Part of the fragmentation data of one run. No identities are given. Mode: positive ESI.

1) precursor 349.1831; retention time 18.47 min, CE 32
349.183 (100), 320.960 (6), 218.891 (6), 272.982 (5), 302.947 (5), 216.874 (4), 200.879 (3), 139.016 (2), 302.804 (1), 284.942 (1)

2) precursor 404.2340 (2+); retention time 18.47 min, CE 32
81.070 (100), 57.070 (98), 124.016 (91), 93.070 (84), 95.086 (84), 71.086 (77), 67.054 (76), 254.970 (75), 198.943 (60), 497.232 (60)

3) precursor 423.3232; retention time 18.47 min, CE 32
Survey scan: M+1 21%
423.324 (100), 383.167 (2), 86.096 (1), 80.947 (1), 184.073 (1), 57.070 (1), 382.175 (1), 391.201 (1), 218.872 (1), 104.107 (1)

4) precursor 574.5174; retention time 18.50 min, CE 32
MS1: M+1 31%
574.518 (100), 63.831 (3), 63.839 (1), 86.096 (1)

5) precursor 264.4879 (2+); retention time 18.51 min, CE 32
227.452 (100), 234.459 (47), 236.457 (36), 227.952 (33), 220.444 (24), 146.975 (17), 243.465 (15), 236.956 (14), 234.962 (14), 289.920 (13)

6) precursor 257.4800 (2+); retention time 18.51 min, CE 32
210.972 (100), 196.956 (77), 180.961 (74), 218.880 (46), 202.886 (46), 194.976 (45), 161.133 (41), 125.026 (40), 224.990 (34), 217.879 (34)

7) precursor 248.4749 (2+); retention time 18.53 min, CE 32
227.453 (100), 188.022 (61), 159.065 (59), 236.457 (46), 220.445 (46), 234.030 (39), 227.955 (39), 146.975 (39), 189.008 (34), 147.991 (26)

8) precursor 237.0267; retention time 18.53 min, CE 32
108.959 (100), 223.064 (58), 106.944 (51), 71.049 (23), 222.954 (20), 191.019 (16), 209.035 (14), 207.067 (13), 150.990 (12), 76.933 (12)

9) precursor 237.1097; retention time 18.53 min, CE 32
108.959 (100), 223.064 (61), 106.944 (49), 71.050 (26), 222.953 (20), 191.022 (18), 209.034 (16), 207.066 (13), 150.992 (13), 122.975 (11)

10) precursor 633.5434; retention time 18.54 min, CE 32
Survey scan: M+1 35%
633.542 (100), 266.285 (3), 614.624 (2), 327.293 (1), 341.305 (1), 615.620 (1), 57.071 (1), 81.070 (1), 67.055 (1), 264.268 (1)

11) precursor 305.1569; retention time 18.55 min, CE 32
305.158 (100), 220.884 (68), 202.873 (54), 218.868 (54), 290.962 (24), 201.865 (21), 67.935 (17), 219.875 (17), 203.880 (14), 242.905 (10)

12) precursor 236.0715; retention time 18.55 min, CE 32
107.962 (100), 174.006 (83), 125.972 (37), 176.024 (37), 175.999 (23), 108.959 (21), 83.930 (19), 51.940 (19), 127.967 (18), 207.968 (18)

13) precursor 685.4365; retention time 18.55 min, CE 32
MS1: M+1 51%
685.427 (100), 184.073 (2), 99.068 (1), 158.877 (1)

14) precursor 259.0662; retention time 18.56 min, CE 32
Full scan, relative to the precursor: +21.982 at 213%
215.040 (100), 245.051 (94), 185.029 (32), 218.868 (24), 219.877 (22), 197.030 (13), 167.020 (11), 201.865 (10), 227.051 (8), 67.935 (8)

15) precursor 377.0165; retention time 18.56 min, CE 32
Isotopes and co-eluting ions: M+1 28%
349.409 (100), 296.954 (36), 340.400 (36), 348.413 (35), 328.402 (26), 278.943 (23), 321.378 (20), 358.416 (20), 316.962 (19), 348.915 (17)

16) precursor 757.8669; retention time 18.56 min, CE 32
184.074 (100), 86.097 (9), 125.000 (7)

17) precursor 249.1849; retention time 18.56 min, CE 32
249.186 (100), 233.153 (10), 147.991 (3), 146.975 (3), 227.954 (3), 189.008 (3), 115.076 (2), 114.948 (2), 152.987 (2), 203.025 (2)

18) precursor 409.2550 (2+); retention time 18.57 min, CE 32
478.330 (100), 340.181 (54), 86.096 (39), 479.333 (22), 184.073 (17), 163.016 (14), 125.000 (12), 504.350 (10), 419.257 (10), 190.005 (9)

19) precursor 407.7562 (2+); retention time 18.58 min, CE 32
478.329 (100), 337.183 (68), 184.074 (67), 86.096 (43), 355.192 (28), 336.184 (26), 335.166 (25), 398.768 (23), 479.333 (18), 125.000 (15)

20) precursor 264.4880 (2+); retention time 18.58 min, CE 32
227.452 (100), 234.459 (43), 236.457 (41), 227.952 (31), 220.444 (21), 146.975 (20), 236.955 (18), 243.465 (18), 234.960 (16), 289.919 (14)

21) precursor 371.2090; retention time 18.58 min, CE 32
322.952 (100), 304.941 (79), 202.874 (68), 189.005 (56), 310.932 (52), 339.183 (47), 311.293 (41), 185.012 (40), 220.884 (39), 218.868 (34)

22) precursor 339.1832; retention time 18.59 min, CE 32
202.874 (100), 310.931 (100), 220.885 (90), 322.952 (87), 304.942 (62), 218.869 (55), 189.006 (45), 328.942 (38), 185.012 (28), 174.990 (23)

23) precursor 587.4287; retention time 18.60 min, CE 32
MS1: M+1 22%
587.431 (100), 557.417 (57), 531.367 (48), 245.114 (38), 501.346 (13), 525.390 (13), 555.396 (6), 554.450 (5), 219.061 (4), 513.387 (4)

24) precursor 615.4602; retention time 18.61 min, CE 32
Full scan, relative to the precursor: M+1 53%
615.459 (100), 585.451 (22), 529.390 (12), 473.319 (8), 569.450 (6), 511.371 (4), 244.142 (3), 512.379 (3), 457.331 (3), 513.393 (2)

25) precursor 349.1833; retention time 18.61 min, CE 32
349.183 (100), 320.958 (9), 272.982 (7), 302.946 (6), 200.879 (6), 216.873 (5), 218.890 (5), 217.881 (1), 139.015 (1), 64.978 (1)

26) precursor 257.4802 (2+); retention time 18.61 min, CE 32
210.973 (100), 180.961 (79), 196.957 (65), 125.027 (38), 202.886 (37), 218.882 (35), 194.977 (34), 217.883 (33), 224.990 (29), 227.454 (18)

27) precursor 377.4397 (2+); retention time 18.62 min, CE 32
349.408 (100), 349.908 (58), 340.401 (35), 356.417 (25), 358.416 (24), 296.955 (20), 328.904 (19), 356.916 (17), 328.397 (17), 278.943 (16)

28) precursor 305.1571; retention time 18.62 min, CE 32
305.158 (100), 220.884 (71), 218.868 (55), 202.873 (46), 219.875 (22), 290.963 (21), 201.865 (20), 67.935 (16), 203.880 (15), 234.900 (12)

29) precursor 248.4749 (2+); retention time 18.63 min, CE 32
227.452 (100), 188.022 (75), 159.065 (63), 220.445 (46), 146.975 (42), 236.458 (40), 147.991 (39), 234.029 (39), 289.919 (38), 227.954 (36)

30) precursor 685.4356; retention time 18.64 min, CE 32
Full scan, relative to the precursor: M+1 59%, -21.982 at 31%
685.432 (100), 302.795 (2), 184.074 (2), 378.431 (1)

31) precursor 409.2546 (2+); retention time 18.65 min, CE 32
478.329 (100), 340.180 (46), 86.096 (39), 479.328 (23), 163.016 (15), 125.001 (14), 409.252 (14), 419.258 (11), 184.074 (11), 190.005 (10)

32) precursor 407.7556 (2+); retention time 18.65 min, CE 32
478.331 (100), 337.183 (63), 86.097 (42), 184.073 (39), 336.185 (28), 355.194 (26), 335.167 (22), 479.332 (17), 398.769 (14), 125.000 (13)

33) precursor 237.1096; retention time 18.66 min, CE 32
108.959 (100), 223.064 (68), 106.944 (52), 71.049 (23), 222.954 (20), 191.019 (16), 207.067 (14), 209.033 (14), 73.047 (13), 150.989 (13)

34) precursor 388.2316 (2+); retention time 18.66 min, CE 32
216.955 (100), 388.234 (90), 80.948 (56), 57.070 (50), 215.956 (46), 577.526 (38), 134.118 (35), 261.678 (34), 67.765 (34), 76.359 (32)

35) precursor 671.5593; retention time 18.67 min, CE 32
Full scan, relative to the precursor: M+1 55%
671.559 (100), 341.301 (2), 387.293 (2), 167.876 (1), 331.265 (1)

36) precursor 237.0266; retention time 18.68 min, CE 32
108.959 (100), 223.064 (64), 106.944 (47), 71.049 (22), 222.955 (19), 191.019 (19), 209.034 (15), 207.067 (14), 73.047 (13), 150.991 (12)

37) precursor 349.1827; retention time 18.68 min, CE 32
349.183 (100), 320.961 (9), 272.981 (8), 302.948 (6), 218.890 (6), 200.879 (6), 216.874 (5), 199.872 (1), 139.016 (1), 232.900 (1)

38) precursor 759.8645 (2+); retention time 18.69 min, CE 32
184.074 (100), 598.891 (8), 125.000 (5), 599.892 (2), 184.102 (2), 439.915 (2)

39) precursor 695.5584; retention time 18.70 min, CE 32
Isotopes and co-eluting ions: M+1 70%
695.559 (100), 284.818 (2), 227.851 (1), 278.342 (1)

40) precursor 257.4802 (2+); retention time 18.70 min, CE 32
210.972 (100), 180.961 (73), 196.957 (72), 125.027 (42), 194.977 (40), 202.886 (38), 218.881 (33), 224.987 (32), 217.885 (30), 227.454 (23)

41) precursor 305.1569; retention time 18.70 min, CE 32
305.158 (100), 220.884 (72), 218.868 (51), 202.873 (43), 219.875 (20), 290.962 (19), 201.865 (17), 67.935 (17), 203.880 (15), 234.899 (13)

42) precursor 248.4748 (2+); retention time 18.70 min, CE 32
227.452 (100), 188.022 (53), 236.456 (49), 159.066 (43), 220.445 (40), 147.992 (35), 227.953 (33), 146.975 (30), 234.028 (29), 189.007 (25)

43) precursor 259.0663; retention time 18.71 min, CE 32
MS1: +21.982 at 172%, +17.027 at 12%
215.040 (100), 245.051 (99), 185.030 (30), 218.868 (24), 219.877 (19), 197.029 (13), 167.019 (10), 201.866 (9), 67.935 (8), 183.015 (7)

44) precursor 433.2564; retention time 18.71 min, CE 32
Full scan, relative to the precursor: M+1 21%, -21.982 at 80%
433.258 (100), 184.074 (4), 80.947 (2), 310.937 (2), 158.964 (2), 404.918 (2), 90.977 (1), 83.966 (1), 77.917 (1)

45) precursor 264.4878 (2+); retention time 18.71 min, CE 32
227.452 (100), 234.460 (53), 236.457 (49), 227.952 (36), 220.444 (27), 243.465 (19), 146.975 (19), 289.919 (16), 236.957 (16), 234.960 (15)

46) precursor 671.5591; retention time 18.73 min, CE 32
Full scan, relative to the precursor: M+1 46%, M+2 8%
671.559 (100), 341.303 (1), 387.290 (1), 167.874 (1), 365.309 (1), 331.261 (1), 95.085 (1)

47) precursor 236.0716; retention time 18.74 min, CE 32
107.962 (100), 174.006 (74), 176.022 (38), 125.972 (35), 108.959 (28), 127.968 (19), 175.997 (18), 51.940 (18), 208.051 (16), 130.943 (15)

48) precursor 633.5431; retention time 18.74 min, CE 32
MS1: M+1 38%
633.544 (100), 95.086 (2), 302.779 (2), 341.308 (1), 81.070 (1), 392.393 (1), 71.086 (1), 80.948 (1), 90.977 (1), 129.105 (1)

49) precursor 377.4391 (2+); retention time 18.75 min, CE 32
349.408 (100), 349.910 (49), 340.404 (36), 358.413 (23), 328.404 (20), 296.955 (19), 356.417 (17), 321.379 (16), 348.911 (16), 340.906 (14)

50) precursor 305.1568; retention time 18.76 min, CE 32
305.158 (100), 220.884 (75), 218.868 (57), 202.873 (48), 290.962 (22), 219.875 (20), 201.866 (20), 67.935 (18), 203.880 (15), 234.899 (12)

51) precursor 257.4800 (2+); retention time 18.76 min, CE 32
210.971 (100), 196.956 (78), 180.962 (72), 224.988 (51), 202.886 (49), 125.027 (45), 194.977 (43), 218.883 (38), 217.883 (28), 227.455 (22)

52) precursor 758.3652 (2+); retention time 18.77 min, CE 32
184.074 (100), 598.894 (28), 596.895 (13), 439.913 (11), 599.892 (10), 125.000 (6), 612.885 (6), 613.904 (5), 453.927 (5), 755.869 (4)

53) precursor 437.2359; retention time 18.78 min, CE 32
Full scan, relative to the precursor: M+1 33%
437.234 (100), 218.868 (2), 203.881 (2), 64.080 (2), 80.948 (2), 91.058 (2), 82.944 (2)

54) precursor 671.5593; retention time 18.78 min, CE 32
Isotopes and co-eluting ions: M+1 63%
671.559 (100), 341.308 (1), 387.288 (1), 167.873 (1), 365.307 (1), 302.779 (1), 167.908 (1), 331.256 (1)

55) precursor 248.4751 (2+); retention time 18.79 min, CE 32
227.451 (100), 188.021 (58), 159.065 (46), 234.028 (39), 220.444 (39), 236.456 (37), 147.991 (34), 146.976 (30), 227.953 (27), 186.007 (23)

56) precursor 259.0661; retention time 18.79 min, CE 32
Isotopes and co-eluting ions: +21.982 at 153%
215.040 (100), 245.051 (97), 185.030 (34), 218.869 (25), 219.876 (22), 197.030 (14), 201.866 (12), 227.048 (9), 167.018 (9), 201.024 (8)

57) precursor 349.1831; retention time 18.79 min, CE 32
349.183 (100), 320.960 (9), 200.878 (7), 272.982 (7), 302.945 (6), 218.891 (6), 216.873 (5), 139.015 (2), 80.948 (1), 199.871 (1)

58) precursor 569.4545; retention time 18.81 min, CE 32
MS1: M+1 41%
569.462 (100), 244.145 (2), 513.391 (2), 302.774 (2), 80.948 (1), 55.043 (1)

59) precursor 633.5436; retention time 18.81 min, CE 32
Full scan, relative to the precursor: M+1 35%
633.544 (100), 341.307 (1), 327.289 (1), 81.070 (1), 363.287 (1), 264.270 (1), 95.085 (1), 349.268 (1), 57.070 (1)

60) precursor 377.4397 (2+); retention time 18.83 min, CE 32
349.407 (100), 349.907 (61), 340.404 (40), 296.954 (26), 356.419 (26), 358.414 (20), 340.904 (16), 328.899 (14), 356.919 (13), 328.402 (13)

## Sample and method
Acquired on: Thermo Q Exactive HF-X Orbitrap
Sample: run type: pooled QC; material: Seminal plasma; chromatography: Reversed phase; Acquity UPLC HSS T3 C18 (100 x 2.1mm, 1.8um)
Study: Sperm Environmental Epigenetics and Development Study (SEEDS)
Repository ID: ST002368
